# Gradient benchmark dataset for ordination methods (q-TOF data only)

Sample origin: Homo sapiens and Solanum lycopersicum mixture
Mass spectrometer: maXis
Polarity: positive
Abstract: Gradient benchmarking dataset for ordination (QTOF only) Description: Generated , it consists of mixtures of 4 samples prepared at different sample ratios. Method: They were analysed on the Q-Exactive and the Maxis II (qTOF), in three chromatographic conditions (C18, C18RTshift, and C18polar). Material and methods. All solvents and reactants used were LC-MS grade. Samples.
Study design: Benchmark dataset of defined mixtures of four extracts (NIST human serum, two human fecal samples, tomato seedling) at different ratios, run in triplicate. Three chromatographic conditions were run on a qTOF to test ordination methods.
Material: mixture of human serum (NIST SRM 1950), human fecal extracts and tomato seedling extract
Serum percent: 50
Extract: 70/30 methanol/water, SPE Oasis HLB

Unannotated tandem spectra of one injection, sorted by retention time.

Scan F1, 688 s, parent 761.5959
[403.2812,100]
[381.2963,31]
[404.2844,24]
[400.2541,16]
[399.2504,14]
[382.2994,9]
[401.2578,4]
[184.0748,4]
[405.2878,2]
[383.3011,2]

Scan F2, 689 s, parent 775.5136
[399.2499,100]
[400.2541,26]
[403.2794,22]
[184.0743,14]
[419.3087,9]
[401.2561,8]
[381.2957,6]
[209.0751,5]
[421.2329,4]
[269.1375,4]

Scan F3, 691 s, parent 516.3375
[178.0497,100]
[160.0392,69]
[238.0705,50]
[134.0607,38]
[196.0616,22]
[179.0522,10]
[132.0455,7]
[161.0441,7]
[239.0736,6]
[144.0555,5]

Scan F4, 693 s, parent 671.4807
[209.0856,100]
[95.0868,82]
[281.2823,80]
[671.4796,75]
[174.9923,74]
[123.1169,67]
[282.2855,66]
[109.1022,64]
[166.9827,58]
[175.0234,50]

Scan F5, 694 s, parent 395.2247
[189.0062,100]
[174.9913,91]
[173.0107,53]
[199.0289,36]
[158.9982,36]
[148.9614,35]
[176.9849,35]
[191.0037,34]
[116.9749,32]
[177.0021,31]

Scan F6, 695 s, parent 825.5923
[403.2811,100]
[445.2932,90]
[404.2881,24]
[446.2933,22]
[385.2703,21]
[125.0223,18]
[447.3012,5]
[386.2745,5]
[405.2899,3]
[443.2694,3]

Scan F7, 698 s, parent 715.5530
[335.2553,100]
[403.2815,73]
[336.2586,17]
[404.2862,17]
[177.0530,7]
[125.0229,3]
[184.0734,2]
[337.2607,2]
[405.2930,1]
[145.0282,1]

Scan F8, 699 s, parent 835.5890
[418.2944,100]
[419.2981,30]
[184.0729,11]
[400.2841,8]
[154.0508,7]
[136.0377,6]
[265.2516,5]
[292.1500,5]
[264.1255,4]
[250.1013,4]

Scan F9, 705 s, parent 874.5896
[464.2818,100]
[465.2862,29]
[485.3587,20]
[339.2726,13]
[486.3620,13]
[466.2865,8]
[357.2784,7]
[208.0647,5]
[409.2174,5]
[321.2588,5]

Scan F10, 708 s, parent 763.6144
[379.2815,100]
[407.3122,56]
[380.2839,27]
[408.3173,15]
[184.0726,3]
[381.2882,3]
[404.2841,3]
[407.2502,2]
[403.2838,2]
[409.3219,1]

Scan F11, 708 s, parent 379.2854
[379.2800,100]
[174.9916,18]
[157.0174,16]
[185.0094,16]
[189.0033,14]
[199.0257,14]
[181.0522,11]
[195.0708,10]
[95.0891,8]
[143.0011,8]

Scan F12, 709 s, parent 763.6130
[379.2813,100]
[407.3130,45]
[380.2848,25]
[408.3152,11]
[381.2901,2]
[409.3161,2]
[404.2852,1]
[184.0754,1]

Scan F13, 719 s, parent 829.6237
[447.3071,100]
[405.2975,32]
[448.3101,30]
[406.2988,7]
[403.2827,6]
[387.2867,5]
[404.2826,4]
[449.3147,4]
[407.3072,3]
[184.0738,2]

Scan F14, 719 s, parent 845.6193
[447.3054,100]
[421.2899,43]
[448.3130,25]
[422.2973,12]
[449.3150,8]
[387.2872,7]
[418.3297,5]
[418.2962,4]
[421.1855,4]
[420.3032,3]

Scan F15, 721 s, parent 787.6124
[405.2970,100]
[406.3008,26]
[184.0735,25]
[250.1765,10]
[185.0763,4]
[407.3076,4]
[403.2773,4]
[236.1617,3]
[221.1724,2]
[266.1758,2]

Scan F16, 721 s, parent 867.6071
[447.3073,100]
[443.2762,34]
[485.3595,24]
[448.3108,9]
[444.2845,7]
[486.3635,6]
[383.2546,3]
[387.2928,2]
[487.3653,2]
[445.2843,2]

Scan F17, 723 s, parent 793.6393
[250.1767,100]
[266.1718,32]
[236.1628,29]
[406.3038,27]
[184.0737,22]
[221.1724,19]
[405.2934,16]
[251.1830,14]
[408.3069,13]
[178.1188,12]

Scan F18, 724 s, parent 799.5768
[447.3078,100]
[448.3108,25]
[375.2494,14]
[449.3165,4]
[376.2578,3]
[184.0722,3]
[405.2964,2]
[387.2840,2]
[447.2105,1]

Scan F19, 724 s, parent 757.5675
[375.2487,100]
[405.2966,76]
[184.0729,43]
[376.2518,33]
[406.2973,16]
[407.3081,4]
[125.0015,3]
[250.1729,2]
[123.0446,2]
[266.1690,2]

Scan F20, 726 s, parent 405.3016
[405.2971,100]
[339.2211,15]
[136.0380,8]
[321.2101,5]
[125.0247,4]
[140.9523,3]
[192.1073,3]
[201.0493,3]
[321.8236,3]
[209.0318,3]

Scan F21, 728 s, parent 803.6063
[421.2914,100]
[405.2964,99]
[422.2984,26]
[406.3001,25]
[184.0756,14]
[419.2748,6]
[125.0206,5]
[361.2703,4]
[405.2356,4]
[423.2965,2]

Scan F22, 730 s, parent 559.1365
[559.1309,100]
[357.0689,7]
[225.0498,7]
[301.0565,5]
[287.0059,5]
[285.0118,4]
[300.0602,4]
[223.0609,4]
[227.0451,3]
[299.0647,3]

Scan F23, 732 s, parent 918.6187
[490.2935,100]
[337.2532,32]
[491.2990,28]
[508.3047,15]
[492.3011,8]
[319.2416,8]
[338.2550,7]
[526.3122,6]
[900.6066,4]
[864.5826,4]

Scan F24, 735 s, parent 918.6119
[490.2962,100]
[491.2993,26]
[337.2504,19]
[319.2487,11]
[338.2538,11]
[357.2824,8]
[492.3092,7]
[508.3072,7]
[236.0923,7]
[339.2671,6]

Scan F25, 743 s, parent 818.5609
[299.2581,100]
[658.4812,31]
[262.2527,27]
[360.2301,21]
[184.0727,18]
[300.2598,18]
[280.2646,13]
[422.3282,13]
[640.4670,11]
[434.2768,11]

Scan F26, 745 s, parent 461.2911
[165.0911,100]
[166.0949,11]
[164.0837,11]
[137.0956,6]
[205.1223,4]
[414.3484,4]
[109.1001,3]
[191.1099,2]
[203.1048,2]
[136.0866,2]

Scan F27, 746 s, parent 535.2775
[507.2748,100]
[435.2572,61]
[256.2629,56]
[447.2279,47]
[508.2697,36]
[533.2518,28]
[184.0725,28]
[506.2324,28]
[436.2466,26]
[496.2919,25]

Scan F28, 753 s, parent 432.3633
[151.0758,100]
[414.3513,45]
[191.1069,30]
[150.0675,22]
[152.0808,11]
[415.3526,10]
[177.0906,5]
[189.0905,5]
[122.0723,4]
[205.1221,3]

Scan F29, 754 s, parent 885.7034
[454.3404,100]
[455.3405,31]
[283.0226,9]
[456.3494,5]
[284.0214,5]
[628.5465,5]
[161.1328,4]
[341.3018,4]
[493.3361,4]
[93.0704,4]

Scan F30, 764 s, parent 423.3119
[136.0398,100]
[423.3102,61]
[421.3141,57]
[137.0417,41]
[108.0456,35]
[420.3132,31]
[377.3211,17]
[110.0622,17]
[154.0484,13]
[403.3096,10]

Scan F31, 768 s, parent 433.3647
[151.0755,100]
[120.0814,25]
[191.1069,12]
[152.0807,9]
[123.0770,5]
[166.0851,4]
[205.1224,4]
[192.1159,2]
[127.9831,2]
[149.0539,2]

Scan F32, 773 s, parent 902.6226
[492.3109,100]
[493.3137,34]
[357.2791,11]
[339.2693,10]
[236.0894,9]
[321.2557,7]
[494.3204,6]
[201.1599,6]
[340.2677,5]
[510.3205,4]

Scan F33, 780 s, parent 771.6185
[385.2708,100]
[409.3280,35]
[386.2750,29]
[357.2789,26]
[358.2849,21]
[184.0752,18]
[410.3306,9]
[359.2851,6]
[387.2751,6]
[95.0878,4]

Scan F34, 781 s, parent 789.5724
[789.5651,100]
[184.0727,76]
[403.2784,11]
[771.5415,10]
[185.0763,9]
[295.1545,8]
[401.2628,8]
[787.5583,8]
[787.5151,8]
[409.3300,8]

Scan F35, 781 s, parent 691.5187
[691.5137,100]
[409.2580,43]
[689.4911,21]
[353.2283,15]
[341.2428,8]
[209.0773,7]
[211.0917,7]
[339.2826,7]
[357.2761,7]
[269.1439,6]

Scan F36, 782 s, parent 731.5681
[184.0728,100]
[357.2802,33]
[358.2899,12]
[215.1782,10]
[729.4583,8]
[185.0796,8]
[140.0716,7]
[357.1447,7]
[201.1686,7]
[729.5654,6]

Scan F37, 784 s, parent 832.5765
[313.2740,100]
[262.2515,37]
[422.3267,34]
[672.4914,28]
[314.2738,26]
[575.5077,19]
[184.0737,18]
[360.2296,18]
[654.4857,16]
[280.2590,14]

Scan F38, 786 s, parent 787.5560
[184.0732,100]
[787.5491,40]
[185.0775,10]
[124.9981,4]
[362.3042,3]
[395.2619,3]
[195.1060,2]
[371.2982,2]
[785.5279,2]
[214.1715,2]

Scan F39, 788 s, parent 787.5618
[184.0731,100]
[395.2531,10]
[185.0746,8]
[362.2998,3]
[186.0739,3]
[295.1877,2]
[427.2885,2]
[379.7762,2]

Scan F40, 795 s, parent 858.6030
[283.0198,100]
[339.2879,75]
[698.5143,22]
[575.4990,21]
[262.2525,18]
[422.3308,16]
[340.2985,13]
[280.2603,11]
[597.4866,10]
[404.3139,9]

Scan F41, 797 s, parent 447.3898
[165.0911,100]
[164.0833,15]
[166.0946,12]
[205.1244,9]
[428.3637,7]
[137.0959,5]
[149.0950,4]
[177.0919,4]
[429.3713,3]
[191.1060,2]

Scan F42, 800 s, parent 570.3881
[182.0506,100]
[250.1135,53]
[570.3816,43]
[196.0643,40]
[502.3205,34]
[514.3247,31]
[194.0494,29]
[302.0653,25]
[503.3228,13]
[515.3271,11]

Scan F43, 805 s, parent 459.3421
[224.0955,100]
[459.3380,56]
[144.0815,40]
[225.0981,24]
[237.1036,20]
[223.0824,7]
[239.1130,5]
[431.3351,5]
[190.9988,5]
[305.1720,4]

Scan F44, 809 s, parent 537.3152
[256.2642,100]
[284.2935,79]
[311.2937,76]
[283.2613,51]
[282.2788,18]
[262.2509,11]
[102.0921,8]
[302.3082,8]
[221.1068,6]
[423.2082,6]

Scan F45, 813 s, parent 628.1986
[355.0700,100]
[299.0601,66]
[285.0124,65]
[223.0630,64]
[356.0763,39]
[225.0458,37]
[359.0271,27]
[371.1032,23]
[300.0575,22]
[357.0663,17]

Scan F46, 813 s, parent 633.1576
[633.1495,100]
[225.0425,10]
[357.0681,7]
[301.0575,6]
[356.0746,6]
[285.0068,6]
[223.0599,5]
[287.0095,5]
[358.0707,5]
[355.0757,4]

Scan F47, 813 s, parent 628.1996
[355.0702,100]
[223.0648,63]
[299.0606,62]
[285.0088,60]
[225.0442,40]
[356.0698,38]
[359.0303,34]
[357.0686,22]
[371.1043,16]
[286.0100,14]

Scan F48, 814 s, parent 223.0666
[209.0112,100]
[207.0322,65]
[191.0026,45]
[132.9612,38]
[96.9398,31]
[155.9757,23]
[177.9570,19]
[169.0352,17]
[210.0143,17]
[208.0352,17]

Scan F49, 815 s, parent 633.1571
[633.1496,100]
[357.0696,9]
[285.0098,7]
[299.0630,7]
[356.0708,7]
[223.0641,6]
[225.0453,5]
[287.0089,5]
[225.0609,5]
[355.0719,5]

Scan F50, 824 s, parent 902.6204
[492.3108,100]
[493.3157,54]
[339.2666,21]
[357.2774,16]
[494.3164,11]
[321.2553,7]
[902.6205,7]
[867.5978,6]
[848.5857,6]
[340.2773,5]

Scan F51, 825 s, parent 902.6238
[492.3116,100]
[493.3155,34]
[339.2689,15]
[357.2789,11]
[494.3179,6]
[321.2563,5]
[510.3221,5]
[848.5784,4]
[340.2706,4]
[236.0932,3]

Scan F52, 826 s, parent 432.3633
[191.1073,100]
[151.0762,29]
[164.0840,29]
[189.0915,23]
[192.1111,19]
[152.0831,14]
[135.0808,7]
[163.1156,6]
[173.0959,5]
[203.1043,5]

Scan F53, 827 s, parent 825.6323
[397.3107,100]
[398.3153,39]
[357.2816,18]
[184.0724,14]
[399.3148,8]
[753.5876,6]
[415.3218,5]
[137.1295,5]
[305.9835,5]
[379.2912,5]

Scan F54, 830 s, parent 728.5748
[184.0737,100]
[276.2675,49]
[685.4365,10]
[277.2762,10]
[185.0782,9]
[272.2637,8]
[368.3163,7]
[355.2589,6]
[530.4986,6]
[686.4404,6]

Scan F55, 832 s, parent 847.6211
[363.3067,100]
[205.0712,71]
[844.5396,67]
[184.0760,67]
[239.1235,65]

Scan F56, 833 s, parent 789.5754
[184.0726,100]
[789.5650,74]
[185.0730,7]
[415.2810,5]
[362.2953,4]
[238.2547,4]
[133.0987,3]
[619.4810,3]
[338.3070,3]
[786.5457,3]

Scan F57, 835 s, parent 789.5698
[789.5638,100]
[184.0735,19]
[415.2826,6]
[397.2682,6]
[358.2838,2]
[416.2747,2]
[398.2766,2]
[185.0755,2]
[184.0355,1]
[632.5018,1]

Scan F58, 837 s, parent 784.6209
[184.0732,100]
[357.2786,38]
[358.2820,10]
[185.0757,6]
[339.2686,5]
[782.5569,3]
[359.2854,3]
[713.5493,2]
[146.9839,2]
[782.4872,2]

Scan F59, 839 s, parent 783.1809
[184.0734,100]
[357.2825,24]
[185.0765,8]
[358.2835,6]
[186.0790,4]
[597.4733,3]
[146.9816,3]
[721.4744,2]
[339.2785,2]
[599.5228,2]

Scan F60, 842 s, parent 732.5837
[184.0733,100]
[414.2974,41]
[415.3045,10]
[339.2684,9]
[185.0721,9]
[201.1638,8]
[321.2607,6]
[175.1466,6]
[125.0021,5]
[215.1818,5]

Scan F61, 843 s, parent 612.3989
[182.0500,100]
[612.3938,45]
[250.1127,38]
[196.0674,33]
[556.3300,33]
[544.3336,32]
[194.0494,18]
[557.3312,10]
[183.0496,10]
[545.3386,8]

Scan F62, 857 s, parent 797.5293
[797.5223,100]
[519.2944,43]
[184.0709,34]
[520.2886,10]
[777.4889,8]
[795.5696,7]
[464.2854,7]
[538.5087,7]
[795.4947,6]
[123.0787,6]

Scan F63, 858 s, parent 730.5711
[184.0735,100]
[414.2987,31]
[412.2792,16]
[339.2674,12]
[227.1433,11]
[337.2522,10]
[686.4317,10]
[215.1767,7]
[185.0740,7]
[213.1672,6]

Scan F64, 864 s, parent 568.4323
[145.1000,100]
[159.1156,57]
[197.1316,55]
[133.0996,51]
[183.1160,50]
[173.1328,49]
[171.1178,46]
[185.1335,46]
[147.1178,39]
[209.1344,39]

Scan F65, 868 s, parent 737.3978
[342.2812,100]
[705.3617,37]
[343.2844,27]
[286.0304,25]
[306.2792,24]
[318.0544,23]
[735.5448,14]
[707.3699,14]
[184.0710,14]
[706.3642,14]

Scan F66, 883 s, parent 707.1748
[707.1671,100]
[184.0729,22]
[357.0684,12]
[355.0679,10]
[356.0696,8]
[223.0644,8]
[361.0241,8]
[359.0277,7]
[301.0594,6]
[300.0609,5]

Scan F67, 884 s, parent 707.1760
[707.1693,100]
[357.0696,13]
[299.0592,9]
[361.0270,8]
[355.0728,8]
[356.0706,8]
[301.0576,6]
[285.0098,6]
[223.0630,5]
[184.0741,5]

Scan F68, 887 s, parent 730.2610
[184.0731,100]
[686.4378,15]
[117.0922,11]
[175.1307,10]
[401.2605,9]
[201.1663,8]
[685.4493,7]
[126.0949,7]
[397.2096,6]
[419.3103,6]

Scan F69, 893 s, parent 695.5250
[695.5200,100]
[415.2440,8]
[401.2637,6]
[395.2567,6]
[313.2188,5]
[323.2523,4]
[317.2054,3]
[183.0638,3]
[201.1678,2]
[316.3110,2]

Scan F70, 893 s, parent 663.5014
[495.2660,100]
[551.3293,60]
[439.2068,46]
[421.2654,43]
[496.2737,41]
[552.3148,22]
[360.2691,21]
[576.4594,20]
[661.5170,16]
[622.0273,16]

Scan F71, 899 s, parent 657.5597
[357.2786,100]
[358.2796,25]
[215.1803,18]
[261.1831,11]
[149.1383,8]
[201.1586,8]
[181.1214,7]
[229.1975,7]
[294.2512,7]
[655.4976,7]

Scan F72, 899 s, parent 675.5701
[357.2801,100]
[358.2810,27]
[184.0732,14]
[355.2622,13]
[221.1533,11]
[247.1676,11]
[339.2639,10]
[673.4921,9]
[195.1316,8]
[377.2688,7]

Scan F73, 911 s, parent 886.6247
[494.3269,100]
[495.3257,24]
[357.2805,23]
[341.2812,12]
[323.2753,9]
[886.6127,9]
[492.3083,6]
[496.3340,6]
[324.2833,5]
[494.2519,5]

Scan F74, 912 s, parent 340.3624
[340.3585,100]
[107.0883,16]
[105.0669,9]
[153.1299,8]
[93.0723,8]
[88.0803,6]
[121.0999,6]
[256.2679,6]
[338.3531,5]
[227.1340,5]

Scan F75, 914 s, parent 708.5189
[495.2661,100]
[551.3278,96]
[607.3914,78]
[552.3321,40]
[663.4479,37]
[496.2697,33]
[608.3893,30]
[664.4522,22]
[439.2032,21]
[609.3988,11]

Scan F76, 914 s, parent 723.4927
[685.4355,100]
[686.4371,26]
[551.3265,19]
[495.2654,18]
[607.3923,14]
[552.3314,9]
[663.4553,8]
[496.2668,4]
[608.3919,4]
[664.4532,3]

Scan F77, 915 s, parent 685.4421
[685.4348,100]
[685.2460,1]

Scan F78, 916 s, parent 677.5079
[495.2659,100]
[551.3280,82]
[607.3925,54]
[375.2497,47]
[677.5132,36]
[675.5123,32]
[439.2027,27]
[376.2553,24]
[663.4528,21]
[496.2660,17]

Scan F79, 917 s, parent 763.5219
[184.0731,100]
[101.0717,18]
[185.0747,16]
[186.0764,10]
[664.3199,8]
[551.3301,7]
[696.3126,6]
[100.1132,6]
[647.4144,6]
[361.2780,4]

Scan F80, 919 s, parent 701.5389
[401.2625,100]
[184.0729,38]
[402.2756,25]
[699.5060,21]
[341.2423,11]
[417.2596,10]
[323.2510,10]
[641.5103,9]
[669.4664,8]
[575.5014,8]

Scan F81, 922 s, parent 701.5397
[401.2659,100]
[701.5311,84]
[402.2687,26]
[184.0748,10]
[698.5410,10]
[323.2569,7]
[699.5428,7]
[641.5120,4]
[495.2589,4]
[125.0247,3]

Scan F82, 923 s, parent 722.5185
[685.4356,100]
[551.3260,58]
[495.2642,51]
[607.3907,38]
[552.3321,18]
[663.4538,16]
[496.2677,16]
[608.3969,15]
[439.2023,11]
[664.4590,8]

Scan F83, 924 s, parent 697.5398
[401.2642,100]
[697.5394,60]
[301.2517,20]
[323.2587,13]
[113.0602,10]
[184.0732,9]
[495.2694,8]
[302.2541,8]
[319.2666,7]
[397.2711,5]

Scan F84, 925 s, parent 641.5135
[641.5081,100]
[341.2408,14]
[323.2522,13]
[87.0459,4]
[324.2578,4]
[323.2148,4]

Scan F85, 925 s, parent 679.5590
[495.2647,100]
[551.3284,79]
[607.3895,57]
[301.2520,53]
[496.2706,42]
[677.5060,32]
[552.3361,29]
[358.2839,28]
[608.3946,28]
[439.2048,27]

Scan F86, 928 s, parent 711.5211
[495.2648,100]
[551.3268,82]
[607.3918,70]
[552.3340,53]
[496.2682,40]
[608.3901,35]
[663.4577,35]
[664.4538,31]
[439.2041,25]
[711.5232,21]

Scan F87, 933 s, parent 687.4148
[685.4343,100]
[685.2968,1]

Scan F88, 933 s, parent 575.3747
[475.3572,100]
[209.0551,72]
[476.3501,36]
[334.2437,32]
[352.2531,18]
[209.0265,10]
[477.3637,8]
[144.9902,7]
[210.0511,6]
[335.2390,6]

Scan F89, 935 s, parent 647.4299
[647.4254,100]
[479.2367,21]
[535.2927,12]
[423.1768,11]
[430.3766,8]
[480.2398,7]
[476.3631,6]
[477.3573,6]
[645.4893,5]
[592.3657,4]

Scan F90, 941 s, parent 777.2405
[355.0714,100]
[299.0635,66]
[359.0279,62]
[356.0730,40]
[223.0630,35]
[285.0097,32]
[357.0709,31]
[371.1023,19]
[360.0292,16]
[429.0875,15]

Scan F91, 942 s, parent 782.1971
[782.1904,100]
[357.0720,20]
[356.0682,16]
[358.0690,10]
[355.0715,9]
[225.0605,8]
[359.0695,8]
[361.0205,8]
[184.0765,8]
[299.0612,7]

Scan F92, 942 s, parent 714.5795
[702.4009,100]
[669.4058,66]
[414.2985,37]
[670.4027,28]
[339.2671,23]
[703.4049,20]
[497.2784,19]
[415.3003,12]
[321.2598,10]
[647.4274,9]

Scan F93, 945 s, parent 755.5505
[184.0727,100]
[755.5407,85]
[753.5095,11]
[653.5048,10]
[583.3215,9]
[696.5004,8]
[639.3746,8]
[696.5422,7]
[221.1111,7]
[97.0099,7]

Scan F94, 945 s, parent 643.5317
[643.5286,100]
[641.5172,7]
[171.1209,6]
[323.2610,6]
[640.4925,4]
[641.5994,4]
[529.3975,4]

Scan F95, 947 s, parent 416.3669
[151.0752,100]
[191.1089,25]
[150.0671,19]
[152.0801,19]
[416.3642,14]
[177.0923,12]
[193.1143,7]
[165.0851,7]
[147.0778,6]
[119.0740,6]

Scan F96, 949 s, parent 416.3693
[151.0764,100]
[191.1079,31]
[150.0674,22]
[152.0819,19]
[416.3655,17]
[164.0835,6]
[107.0492,4]
[192.1113,4]
[123.0801,4]
[205.1232,4]

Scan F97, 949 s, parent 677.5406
[377.2663,100]
[378.2702,19]
[607.3885,11]
[495.2601,11]
[551.3281,11]
[549.3047,10]
[605.3813,9]
[552.3367,6]
[675.4109,6]
[617.5255,6]

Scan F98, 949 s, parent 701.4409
[699.5207,100]
[643.5253,87]
[184.0712,54]
[671.3820,45]
[644.5363,42]
[245.2240,36]
[355.0658,33]
[611.5377,31]
[643.4630,30]
[313.1826,29]

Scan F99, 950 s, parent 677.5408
[377.2665,100]
[677.5370,63]
[605.3754,14]
[378.2701,14]
[551.3228,12]
[661.4409,12]
[549.3138,11]
[493.2516,10]
[495.2627,9]
[607.3861,8]

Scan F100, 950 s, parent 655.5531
[295.2607,100]
[277.2504,97]
[278.2544,44]
[113.0615,39]
[296.2706,19]
[653.5097,11]
[373.2325,7]
[653.4713,7]
[95.0485,7]
[137.1303,7]
